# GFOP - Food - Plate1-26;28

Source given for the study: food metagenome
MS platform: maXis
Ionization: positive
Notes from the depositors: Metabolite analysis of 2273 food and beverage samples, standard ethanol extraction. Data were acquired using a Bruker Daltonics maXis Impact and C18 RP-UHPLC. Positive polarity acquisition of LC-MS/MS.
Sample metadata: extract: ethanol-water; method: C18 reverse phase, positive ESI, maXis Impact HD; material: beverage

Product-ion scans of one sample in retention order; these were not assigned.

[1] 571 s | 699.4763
top (over 60%) at m/z 184.073.
high (25 to 60%) at m/z 699.476.
low (up to 5%) at m/z 124.999,185.078,203.053,337.112,365.106.

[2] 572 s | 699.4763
top (over 60%) at m/z 184.073,699.476.
low (up to 5%) at m/z 125.000,365.100.

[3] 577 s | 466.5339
top (over 60%) at m/z 466.534.
low (up to 5%) at m/z 242.290.

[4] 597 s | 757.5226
top (over 60%) at m/z 757.518.
high (25 to 60%) at m/z 184.073.
mid (5 to 25%) at m/z 203.051,337.109,365.105,755.464.

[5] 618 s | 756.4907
top (over 60%) at m/z 756.496.
mid (5 to 25%) at m/z 184.072,203.052,299.070,337.106.

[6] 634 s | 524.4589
top (over 60%) at m/z 522.599.
mid (5 to 25%) at m/z 143.084,144.094,145.099,155.089,157.099,169.100,183.114,190.902,197.132,203.053,253.197,268.219,365.104,381.324.
low (up to 5%) at m/z 200.150,211.147.

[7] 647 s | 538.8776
top (over 60%) at m/z 203.052.
high (25 to 60%) at m/z 282.276.
mid (5 to 25%) at m/z 190.899,197.136,204.056,283.206,283.279,318.795,336.804,381.798,415.809,426.793,537.261.
low (up to 5%) at m/z 537.339.

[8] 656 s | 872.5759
top (over 60%) at m/z 872.577.
mid (5 to 25%) at m/z 190.902,365.107.
low (up to 5%) at m/z 87.045,157.123,200.127,203.052,203.126,229.144,337.101,359.212,366.103,417.252,475.291,591.372,649.416,707.459,765.489,849.558,850.075,870.592.

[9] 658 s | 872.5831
top (over 60%) at m/z 872.576.
mid (5 to 25%) at m/z 190.902,203.050,365.106,475.289,765.496.
low (up to 5%) at m/z 229.141,261.168,337.101,366.109,533.328,591.369,707.458,849.564,870.090.

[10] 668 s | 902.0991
top (over 60%) at m/z 902.098.
mid (5 to 25%) at m/z 417.247.
low (up to 5%) at m/z 87.045,157.123,231.077,337.095,338.094,365.108,475.286,533.337,591.369,649.428,707.451,765.502,823.539,878.588,899.112,899.623.

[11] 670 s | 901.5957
top (over 60%) at m/z 901.597.
mid (5 to 25%) at m/z 365.107,475.298.
low (up to 5%) at m/z 190.901,200.121,203.052,337.101,417.240,649.415,765.494.

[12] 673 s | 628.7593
top (over 60%) at m/z 628.758.
mid (5 to 25%) at m/z 365.100.
low (up to 5%) at m/z 117.093,157.102,190.899,389.253,447.274,467.305,563.382,621.426,625.394.

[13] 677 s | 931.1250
top (over 60%) at m/z 931.119.
mid (5 to 25%) at m/z 365.107,533.327.
low (up to 5%) at m/z 87.045,99.082,175.130,200.126,203.130,229.141,417.248,475.279,591.374,649.421,650.416,707.457,708.464,765.499,823.539,824.546,928.148,928.638.

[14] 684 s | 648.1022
top (over 60%) at m/z 337.105,648.106.
mid (5 to 25%) at m/z 135.003,203.055,338.110,365.104.
low (up to 5%) at m/z 148.950,389.254,447.295,525.348.

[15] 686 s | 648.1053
top (over 60%) at m/z 337.104,648.102.
mid (5 to 25%) at m/z 135.003,338.112,365.107.
low (up to 5%) at m/z 331.211,380.243,438.291,447.301,621.419.

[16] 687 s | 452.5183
top (over 60%) at m/z 452.517.

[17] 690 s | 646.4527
top (over 60%) at m/z 337.105.
mid (5 to 25%) at m/z 87.046,135.002,203.052,365.107,389.254,409.263,447.294,475.278,505.340.

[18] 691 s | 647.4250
top (over 60%) at m/z 337.105,647.420.
mid (5 to 25%) at m/z 132.988,175.133,203.053,338.110,365.106,394.246,438.290,447.293,632.080,632.416,632.761.

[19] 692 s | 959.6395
top (over 60%) at m/z 959.639.
mid (5 to 25%) at m/z 475.289,649.417.
low (up to 5%) at m/z 87.045,157.118,200.118,365.103,417.242,533.332,707.464,957.165,957.661.

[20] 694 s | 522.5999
top (over 60%) at m/z 522.597.
mid (5 to 25%) at m/z 190.902.
low (up to 5%) at m/z 135.005.

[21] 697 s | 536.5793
top (over 60%) at m/z 536.577.
high (25 to 60%) at m/z 203.053.
mid (5 to 25%) at m/z 135.003,365.105.
low (up to 5%) at m/z 132.988,204.059,231.084,254.284,282.280,282.319,284.297,285.300,336.800,366.112,424.808,426.797,444.812,489.802.

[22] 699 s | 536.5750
top (over 60%) at m/z 536.577.
mid (5 to 25%) at m/z 203.052,284.296.
low (up to 5%) at m/z 132.986,135.002,184.891,254.287,282.281,285.293,318.790,336.803,354.820,365.109,366.108,426.800,471.789,489.810.

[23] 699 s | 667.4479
top (over 60%) at m/z 667.444.
mid (5 to 25%) at m/z 203.054,365.105,423.269,438.285,651.427.
low (up to 5%) at m/z 135.005,157.124,417.245,481.298,533.330,583.399.

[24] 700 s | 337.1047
top (over 60%) at m/z 337.104.
mid (5 to 25%) at m/z 135.001,203.053.
low (up to 5%) at m/z 335.225.

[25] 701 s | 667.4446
top (over 60%) at m/z 667.447.
mid (5 to 25%) at m/z 135.001,365.104,651.768.
low (up to 5%) at m/z 87.045,162.052,203.056,322.207,447.293,591.366,651.438.

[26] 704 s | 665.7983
top (over 60%) at m/z 365.106,651.436.
high (25 to 60%) at m/z 87.045,158.964,203.050,366.112,409.273,423.259,447.290,534.334,563.371,621.419,651.769,652.416.

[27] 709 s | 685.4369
top (over 60%) at m/z 685.436.
low (up to 5%) at m/z 609.395.

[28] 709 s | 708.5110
top (over 60%) at m/z 495.268,551.332,607.392,663.454.
high (25 to 60%) at m/z 552.337,608.395,664.457.
mid (5 to 25%) at m/z 190.905,203.053,365.111,365.133,439.202,495.204,496.269,553.335,609.395,665.460.
low (up to 5%) at m/z 231.085,337.106,664.383,705.804,706.466,708.514.

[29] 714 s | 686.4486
top (over 60%) at m/z 686.453.
low (up to 5%) at m/z 203.054,423.266,475.284,481.305,481.816,533.331,649.424,650.414,670.785,671.120.

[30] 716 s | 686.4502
top (over 60%) at m/z 686.449.
mid (5 to 25%) at m/z 670.786.
low (up to 5%) at m/z 135.002,186.128,365.104,394.240,452.289,452.793,475.286,671.115,679.463,683.434.
